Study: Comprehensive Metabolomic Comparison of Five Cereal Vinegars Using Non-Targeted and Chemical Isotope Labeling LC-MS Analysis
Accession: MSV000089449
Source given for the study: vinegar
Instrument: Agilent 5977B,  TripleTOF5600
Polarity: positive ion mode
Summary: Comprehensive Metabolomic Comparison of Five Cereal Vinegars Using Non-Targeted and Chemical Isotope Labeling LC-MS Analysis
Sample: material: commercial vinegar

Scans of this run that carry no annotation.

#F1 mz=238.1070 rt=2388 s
65.0407 <6%> / 91.0546 <4%>
92.0476 <4%> / 92.0552 <4%>
119.0563 <8%> / 134.0757 <7%>
164.1037 <4%> / 194.0626 <4%>
194.0744 <6%> / 211.0901 <15%>
221.0768 <13%> / 221.0920 <7%>
222.0850 <7%> / 222.0948 <48%>
238.1093 <100%>

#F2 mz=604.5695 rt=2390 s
80.9443 <13%> / 80.9529 <51%>
174.0151 <74%> / 254.8352 <45%>
255.2296 <90%> / 314.7650 <100%>
372.7342 <82%> / 430.7125 <58%>

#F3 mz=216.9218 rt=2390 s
55.0602 <30%> / 74.0629 <8%>
80.9497 <100%> / 90.9743 <25%>
97.0784 <17%> / 126.0952 <5%>
169.0698 <6%> / 199.1133 <25%>

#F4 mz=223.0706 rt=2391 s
75.0280 <6%> / 78.0435 <4%>
132.9260 <8%> / 149.0272 <9%>
160.9604 <4%> / 162.9719 <11%>
164.9797 <15%> / 190.9976 <50%>
207.0310 <100%> / 209.0107 <7%>

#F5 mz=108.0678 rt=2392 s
50.0156 <13%> / 51.0251 <22%>
52.0228 <10%> / 53.0418 <20%>
54.0389 <14%> / 65.0400 <45%>
66.0475 <23%> / 67.0430 <21%>
67.0589 <10%> / 77.0356 <7%>
78.0331 <18%> / 80.0499 <100%>
81.0534 <15%> / 92.0471 <50%>
93.0521 <49%> / 93.0588 <38%>
106.0611 <28%> / 108.0652 <15%>

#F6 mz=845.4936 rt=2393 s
621.2437 <12%> / 733.3501 <1%>
733.3902 <3%> / 845.4863 <100%>

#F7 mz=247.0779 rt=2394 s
107.0582 <5%> / 124.0873 <100%>
148.0851 <9%> / 148.0925 <5%>
206.1332 <11%> / 247.0768 <5%>

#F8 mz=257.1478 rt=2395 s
80.9550 <39%> / 134.0935 <100%>

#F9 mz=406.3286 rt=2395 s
360.3181 <65%> / 360.3383 <22%>
406.3284 <100%>

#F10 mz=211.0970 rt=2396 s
63.0235 <7%> / 67.0555 <3%>
91.0512 <6%> / 140.0504 <21%>
151.0014 <8%> / 166.0532 <6%>
167.0628 <13%> / 181.0986 <4%>
183.0820 <20%> / 184.0850 <24%>
194.0677 <37%> / 211.0999 <100%>

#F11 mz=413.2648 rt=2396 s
301.1347 <10%> / 413.2684 <100%>

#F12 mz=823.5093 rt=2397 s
487.1305 <2%> / 599.2305 <4%>
599.2667 <12%> / 711.3669 <7%>
711.3941 <12%> / 823.5090 <100%>

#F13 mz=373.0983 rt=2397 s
73.0516 <6%> / 74.0477 <6%>
207.0395 <19%> / 252.9700 <100%>
266.9984 <22%> / 268.0002 <22%>
269.0061 <22%>

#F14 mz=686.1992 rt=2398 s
73.0463 <13%> / 207.0332 <18%>
221.0842 <26%> / 223.0695 <32%>
266.9999 <13%> / 281.0529 <20%>
341.0134 <26%> / 342.0113 <50%>
343.0194 <60%> / 355.0680 <24%>
355.0884 <13%> / 356.0675 <27%>
357.0639 <37%> / 402.9789 <38%>
429.0847 <34%> / 430.1017 <35%>
431.0772 <52%> / 686.2053 <100%>

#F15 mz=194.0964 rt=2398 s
51.0292 <6%> / 58.0682 <8%>
77.0396 <37%> / 79.0569 <7%>
107.0490 <80%> / 135.0446 <100%>

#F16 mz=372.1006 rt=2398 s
55.0569 <15%> / 73.0460 <41%>
74.0478 <9%> / 215.0255 <5%>
249.9867 <32%> / 250.9561 <16%>
250.9710 <19%> / 251.9710 <38%>
267.0002 <44%> / 267.9961 <100%>
281.0565 <29%> / 356.0731 <45%>

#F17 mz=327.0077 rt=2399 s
77.0428 <15%> / 80.9493 <10%>
80.9722 <10%> / 98.9837 <100%>
151.0568 <13%> / 152.0639 <49%>
153.0707 <13%> / 168.0583 <8%>
174.9936 <36%> / 215.0215 <43%>
233.0341 <10%> / 296.9309 <11%>

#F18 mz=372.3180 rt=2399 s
73.0482 <28%> / 111.0495 <11%>
129.0527 <14%> / 249.9875 <20%>
251.9757 <32%> / 267.0074 <20%>
268.0007 <100%> / 282.0483 <8%>
356.0711 <24%> / 356.0818 <19%>

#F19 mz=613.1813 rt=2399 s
73.0481 <15%> / 266.9901 <12%>
268.9746 <12%> / 269.0022 <35%>
281.0595 <44%> / 282.0447 <24%>
283.0514 <18%> / 284.0443 <10%>
284.0570 <8%> / 328.9652 <30%>
355.0785 <9%> / 356.0628 <22%>
356.0763 <65%> / 357.0684 <85%>
358.0647 <100%> / 402.9928 <47%>
403.9736 <14%> / 417.0391 <19%>

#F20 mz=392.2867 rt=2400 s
149.0231 <100%> / 150.0255 <39%>
270.9934 <4%> / 359.0602 <12%>

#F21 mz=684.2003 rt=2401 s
73.0493 <4%> / 147.0654 <8%>
207.0314 <15%> / 221.0837 <13%>
266.9886 <3%> / 267.0058 <7%>
281.0497 <16%> / 295.0918 <3%>
324.9846 <9%> / 341.0149 <52%>
355.0735 <27%> / 400.9783 <10%>
401.0042 <3%> / 429.0904 <65%>
684.1972 <100%>

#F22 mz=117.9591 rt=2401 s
55.0581 <100%> / 56.0534 <44%>
57.0601 <23%> / 57.9358 <14%>
58.0673 <6%> / 59.0512 <7%>
59.9342 <24%> / 70.0698 <17%>
72.0831 <72%> / 73.0860 <7%>
75.9239 <5%> / 76.9330 <20%>
100.1137 <39%>

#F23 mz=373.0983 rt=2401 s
73.0475 <30%> / 250.9861 <26%>
251.9731 <10%> / 252.9623 <53%>
267.0110 <49%> / 269.0039 <89%>
281.0482 <17%> / 283.0503 <100%>
357.0731 <44%>

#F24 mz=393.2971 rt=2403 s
132.8819 <5%> / 140.9168 <3%>
149.0204 <17%> / 149.0356 <12%>
150.0299 <25%> / 151.0260 <4%>
204.8903 <13%> / 214.9170 <13%>
347.1690 <17%> / 393.3005 <100%>

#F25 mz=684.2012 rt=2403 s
73.0492 <8%> / 147.0654 <8%>
207.0318 <17%> / 221.0861 <15%>
266.9980 <13%> / 281.0510 <20%>
295.0977 <6%> / 324.9713 <6%>
324.9924 <5%> / 341.0196 <68%>
355.0517 <5%> / 355.0712 <18%>
384.9544 <5%> / 400.9972 <9%>
429.0901 <77%> / 445.1223 <5%>
489.0446 <13%> / 684.1980 <100%>

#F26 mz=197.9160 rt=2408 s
56.9659 <29%> / 71.9520 <13%>
74.9318 <59%> / 84.9615 <100%>
110.9699 <18%> / 110.9798 <8%>
138.9689 <26%> / 156.8882 <42%>
170.1045 <5%>

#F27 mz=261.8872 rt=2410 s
56.9696 <8%> / 67.9333 <9%>
71.9522 <7%> / 72.9408 <7%>
84.9622 <100%> / 127.8868 <12%>
176.9643 <11%> / 184.8901 <7%>
220.8202 <8%> / 220.9397 <16%>

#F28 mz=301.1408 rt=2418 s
84.9600 <90%> / 127.0088 <100%>
127.0136 <40%> / 131.9288 <41%>
155.8569 <33%> / 189.0087 <24%>
197.8683 <25%> / 218.8647 <26%>
285.0417 <90%>

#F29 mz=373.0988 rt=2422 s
73.0495 <44%> / 75.0438 <9%>
84.9620 <8%> / 180.9633 <11%>
183.8475 <14%> / 209.0199 <15%>
214.9209 <15%> / 224.9454 <12%>
248.9823 <16%> / 252.9616 <48%>
252.9838 <26%> / 267.0093 <42%>
268.9975 <100%> / 270.9643 <10%>
283.0461 <24%> / 286.8409 <11%>
357.0447 <8%> / 357.0653 <57%>

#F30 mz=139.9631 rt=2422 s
53.9424 <51%> / 54.9494 <100%>
54.9884 <15%> / 55.9393 <16%>
56.9689 <16%> / 57.9359 <5%>
65.0420 <17%> / 67.9342 <11%>
71.9317 <18%> / 71.9516 <21%>
72.9388 <12%> / 80.9499 <44%>
81.0744 <19%> / 84.0499 <25%>
98.8957 <14%> / 98.9351 <14%>
98.9715 <7%> / 98.9783 <41%>

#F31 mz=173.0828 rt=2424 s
55.9375 <13%> / 62.9854 <7%>
71.9323 <5%> / 72.9387 <5%>
84.9625 <6%> / 88.0180 <8%>
90.9042 <100%> / 131.9290 <24%>
173.0849 <7%>

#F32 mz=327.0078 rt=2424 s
72.9352 <4%> / 77.0419 <11%>
80.9745 <7%> / 84.9620 <4%>
98.9857 <100%> / 151.0568 <6%>
152.0615 <41%> / 153.0755 <6%>
168.0588 <18%> / 184.8610 <6%>
215.0221 <17%> / 215.0366 <17%>
228.1041 <11%> / 233.0355 <11%>
251.0463 <26%>

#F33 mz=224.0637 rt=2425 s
67.9335 <10%> / 83.9281 <7%>
84.9405 <10%> / 96.9399 <41%>
112.9351 <19%> / 133.0168 <15%>
134.0118 <11%> / 137.9665 <35%>
141.9416 <16%> / 143.8631 <8%>
162.9630 <8%> / 163.9692 <20%>
176.9764 <6%> / 190.0190 <13%>
191.0018 <32%> / 192.0028 <94%>
208.0326 <100%> / 210.0154 <9%>

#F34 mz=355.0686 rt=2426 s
165.0658 <27%> / 200.8582 <20%>
206.9937 <5%> / 249.8248 <11%>
250.9612 <45%> / 254.8588 <17%>
266.9957 <100%> / 272.8749 <35%>
355.0681 <26%>

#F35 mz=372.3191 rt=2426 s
73.0483 <28%> / 74.0493 <8%>
129.0569 <6%> / 179.9608 <5%>
193.9783 <5%> / 208.0364 <8%>
223.9382 <10%> / 248.9756 <6%>
249.9918 <11%> / 250.9745 <15%>
251.9674 <38%> / 265.0211 <6%>
266.9919 <32%> / 267.0100 <11%>
268.0002 <100%> / 282.0504 <27%>
356.0587 <14%> / 356.0741 <27%>

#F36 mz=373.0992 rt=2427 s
73.0474 <73%> / 178.9757 <20%>
194.9800 <21%> / 224.9304 <29%>
248.9751 <54%> / 250.9719 <48%>
250.9853 <60%> / 251.9610 <24%>
252.9606 <94%> / 266.9961 <25%>
267.0115 <62%> / 267.9919 <100%>
268.9933 <100%> / 269.0129 <66%>
283.0474 <61%> / 355.0730 <29%>
357.0529 <22%> / 357.0723 <50%>

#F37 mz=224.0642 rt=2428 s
55.9356 <9%> / 67.9381 <21%>
84.9630 <7%> / 96.9378 <14%>
112.9288 <9%> / 113.9474 <5%>
132.9014 <7%> / 137.9645 <19%>
138.9709 <13%> / 161.9519 <8%>
163.9696 <8%> / 176.9752 <5%>
190.0090 <5%> / 191.0016 <10%>
191.9989 <77%> / 207.0346 <9%>
208.0100 <5%> / 208.0341 <100%>

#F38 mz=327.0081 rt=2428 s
77.0170 <8%> / 77.0369 <10%>
80.9766 <8%> / 84.9620 <11%>
98.9859 <100%> / 152.0590 <66%>
153.0720 <36%> / 168.0673 <11%>
174.9941 <23%> / 184.8667 <8%>
215.0232 <21%> / 215.0342 <25%>
226.8690 <9%> / 229.1033 <13%>
244.7950 <14%> / 251.0551 <60%>

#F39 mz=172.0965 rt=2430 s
55.9382 <16%> / 57.0707 <5%>
71.0856 <4%> / 71.9322 <89%>
72.9390 <100%> / 84.9653 <16%>
89.9067 <17%> / 89.9400 <54%>
112.9542 <25%> / 130.9669 <16%>

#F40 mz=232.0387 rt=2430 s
55.9386 <17%> / 56.9706 <12%>
70.0664 <19%> / 72.9437 <59%>
84.9516 <14%> / 84.9626 <35%>
100.9349 <23%> / 128.9455 <100%>
145.0112 <18%> / 162.9039 <39%>
170.1135 <10%> / 172.9213 <20%>
172.9316 <40%> / 214.1042 <22%>

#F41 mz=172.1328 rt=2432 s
55.9358 <15%> / 57.0739 <10%>
71.0835 <13%> / 71.9314 <70%>
72.9401 <100%> / 73.9342 <6%>
84.9613 <5%> / 86.9988 <10%>
89.9419 <47%> / 112.9568 <29%>
113.9640 <9%> / 126.0944 <8%>

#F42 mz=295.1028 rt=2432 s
55.9389 <21%> / 84.9594 <12%>
142.8762 <15%> / 143.8526 <37%>
144.8601 <12%> / 160.8577 <6%>
160.8708 <8%> / 161.8703 <4%>
173.8586 <9%> / 173.8758 <11%>
177.8570 <4%> / 207.0302 <28%>
207.8242 <88%> / 217.8565 <100%>
235.8711 <22%> / 253.8335 <26%>

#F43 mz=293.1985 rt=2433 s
55.9350 <25%> / 65.0390 <21%>
72.9371 <14%> / 77.0399 <20%>
84.9669 <42%> / 91.0557 <100%>
98.9737 <17%> / 101.0584 <35%>
110.9745 <18%> / 124.9961 <6%>
128.8773 <6%> / 141.8643 <41%>
149.0206 <97%> / 149.0287 <27%>
200.8661 <16%> / 201.0431 <40%>
215.8572 <51%>

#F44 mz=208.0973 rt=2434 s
56.9647 <6%> / 84.9610 <100%>
84.9666 <13%> / 90.9065 <7%>
146.0951 <26%>

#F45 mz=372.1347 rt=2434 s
73.0484 <39%> / 74.0514 <10%>
133.0119 <10%> / 206.0192 <10%>
207.9913 <6%> / 222.9347 <6%>
249.9786 <8%> / 249.9951 <8%>
250.9524 <28%> / 251.9628 <24%>
251.9804 <8%> / 266.0179 <13%>
266.9876 <14%> / 267.0014 <20%>
267.9946 <100%> / 282.0531 <15%>
355.0877 <5%> / 356.0687 <59%>

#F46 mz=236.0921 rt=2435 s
56.9412 <21%> / 71.9527 <28%>
74.9326 <8%> / 84.9601 <100%>
91.0526 <9%> / 117.0598 <10%>
120.0840 <10%> / 130.9589 <16%>
132.0829 <22%> / 134.0519 <16%>
134.0993 <16%> / 134.8906 <11%>
162.0473 <24%> / 171.0704 <19%>
180.1132 <38%> / 194.8564 <20%>
194.9397 <36%> / 218.1200 <21%>

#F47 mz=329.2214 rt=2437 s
80.9713 <12%> / 84.9575 <6%>
98.9847 <100%> / 143.8598 <7%>
172.8590 <12%> / 182.8968 <4%>
187.9712 <6%> / 246.8581 <7%>
283.1494 <7%>

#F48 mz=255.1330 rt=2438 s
55.9366 <45%> / 56.9423 <6%>
72.9330 <44%> / 77.0443 <19%>
84.9581 <42%> / 84.9659 <7%>
98.9818 <44%> / 100.9343 <29%>
121.9789 <24%> / 121.9929 <24%>
132.9073 <84%> / 140.0011 <60%>
142.9421 <44%> / 143.8547 <35%>
165.9017 <100%> / 167.9945 <53%>
178.9220 <29%> / 195.9167 <20%>

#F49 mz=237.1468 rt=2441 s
55.9389 <28%> / 56.9699 <9%>
71.9371 <12%> / 91.0587 <6%>
98.9763 <21%> / 115.0543 <7%>
131.0020 <7%> / 132.9027 <100%>
133.9078 <32%> / 149.9083 <49%>
150.9073 <8%> / 150.9165 <28%>
163.0432 <19%> / 165.1075 <6%>
165.9000 <51%> / 167.9150 <26%>
177.9064 <22%> / 195.9151 <44%>

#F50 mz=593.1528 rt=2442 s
73.0482 <10%> / 147.0653 <7%>
221.0823 <9%> / 250.9725 <10%>
266.9824 <10%> / 266.9996 <28%>
281.0535 <17%> / 326.9636 <12%>
355.0708 <100%> / 371.1064 <7%>
400.9828 <16%> / 414.9521 <5%>
415.0355 <6%> / 505.7569 <6%>

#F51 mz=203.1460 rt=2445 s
51.0271 <12%> / 54.9499 <17%>
55.9364 <71%> / 70.9619 <15%>
71.9285 <13%> / 72.9360 <100%>
84.9600 <53%> / 89.9375 <5%>
101.9469 <6%> / 105.0679 <24%>
112.9538 <25%> / 113.9557 <6%>
127.0580 <13%> / 128.0598 <7%>
185.1374 <31%>

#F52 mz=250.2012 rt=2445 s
55.9365 <12%> / 56.9445 <16%>
57.9461 <14%> / 72.9406 <24%>
84.9522 <4%> / 84.9638 <26%>
118.9123 <10%> / 118.9196 <28%>
132.9035 <64%> / 134.9138 <16%>
144.9198 <42%> / 149.9092 <81%>
150.9250 <28%> / 162.9081 <44%>
167.9133 <23%> / 188.9037 <81%>
206.9103 <6%> / 208.9156 <100%>

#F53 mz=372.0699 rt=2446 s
73.0489 <31%> / 74.0511 <9%>
133.0125 <7%> / 178.9632 <7%>
191.9987 <8%> / 207.0288 <7%>
223.9344 <11%> / 249.9852 <20%>
250.9702 <28%> / 251.9703 <52%>
266.0150 <14%> / 266.9936 <43%>
267.9974 <100%> / 281.0513 <7%>
282.0409 <18%> / 355.1054 <14%>
356.0476 <7%> / 356.0704 <68%>

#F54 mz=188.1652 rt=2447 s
55.9387 <50%> / 56.9397 <35%>
56.9473 <39%> / 71.9345 <13%>
72.9400 <75%> / 73.9384 <13%>
74.9472 <17%> / 84.0837 <33%>
92.0510 <14%> / 101.9611 <15%>
117.9361 <49%> / 128.1072 <29%>
131.0766 <17%> / 142.1180 <24%>
142.1553 <47%> / 152.0600 <19%>
152.1061 <25%> / 170.1146 <100%>

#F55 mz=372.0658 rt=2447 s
73.0488 <38%> / 74.0516 <9%>
101.0634 <8%> / 129.0520 <7%>
149.0420 <6%> / 178.9615 <8%>
223.9450 <7%> / 248.9801 <8%>
249.9840 <15%> / 250.9704 <26%>
251.9615 <28%> / 251.9762 <14%>
266.0224 <21%> / 266.9992 <46%>
267.9998 <100%> / 282.0534 <26%>
356.0684 <39%> / 356.0831 <23%>

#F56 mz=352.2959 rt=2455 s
74.0995 <20%> / 82.9902 <55%>
149.0236 <34%> / 162.9156 <40%>
173.0789 <36%> / 207.8270 <15%>
212.0924 <23%> / 218.8254 <20%>
219.1299 <41%> / 224.9517 <21%>
231.9652 <26%> / 246.8303 <16%>
252.8935 <16%> / 267.0877 <34%>
274.8495 <23%> / 282.1556 <100%>
291.9251 <24%> / 311.0589 <18%>

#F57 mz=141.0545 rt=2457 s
51.9419 <20%> / 54.9413 <13%>
54.9895 <6%> / 55.0588 <4%>
55.9384 <33%> / 56.9503 <10%>
56.9683 <10%> / 64.9436 <11%>
67.9360 <100%> / 71.9294 <7%>
72.9378 <82%> / 80.9444 <32%>
81.9470 <25%> / 83.9297 <45%>
98.9632 <14%> / 113.9584 <4%>

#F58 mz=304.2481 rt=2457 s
55.9383 <8%> / 71.9288 <5%>
72.9395 <12%> / 111.1151 <7%>
127.8611 <5%> / 128.8688 <18%>
143.8598 <35%> / 144.8694 <17%>
172.8611 <100%> / 172.9275 <5%>
190.8660 <7%> / 200.8680 <5%>
224.9039 <4%> / 243.9720 <9%>
262.8569 <7%>

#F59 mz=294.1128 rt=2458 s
72.9400 <16%> / 84.9562 <7%>
91.0554 <5%> / 118.9160 <7%>
128.8698 <22%> / 143.8560 <30%>
144.8695 <8%> / 144.9092 <8%>
156.8916 <7%> / 161.1052 <8%>
162.8325 <41%> / 172.8638 <100%>
180.8458 <11%> / 192.9372 <4%>
207.8257 <5%> / 230.8855 <7%>
252.8332 <15%> / 294.1142 <14%>

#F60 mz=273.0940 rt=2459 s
55.9360 <79%> / 72.9391 <88%>
84.9607 <90%> / 100.9329 <60%>
102.9453 <47%> / 115.9515 <49%>
128.9464 <78%> / 134.8953 <50%>
156.8909 <50%> / 160.9341 <44%>
164.9922 <44%> / 167.0670 <67%>
169.0066 <60%> / 172.9886 <75%>
180.0752 <100%> / 185.9929 <70%>
195.9471 <64%> / 255.1796 <46%>
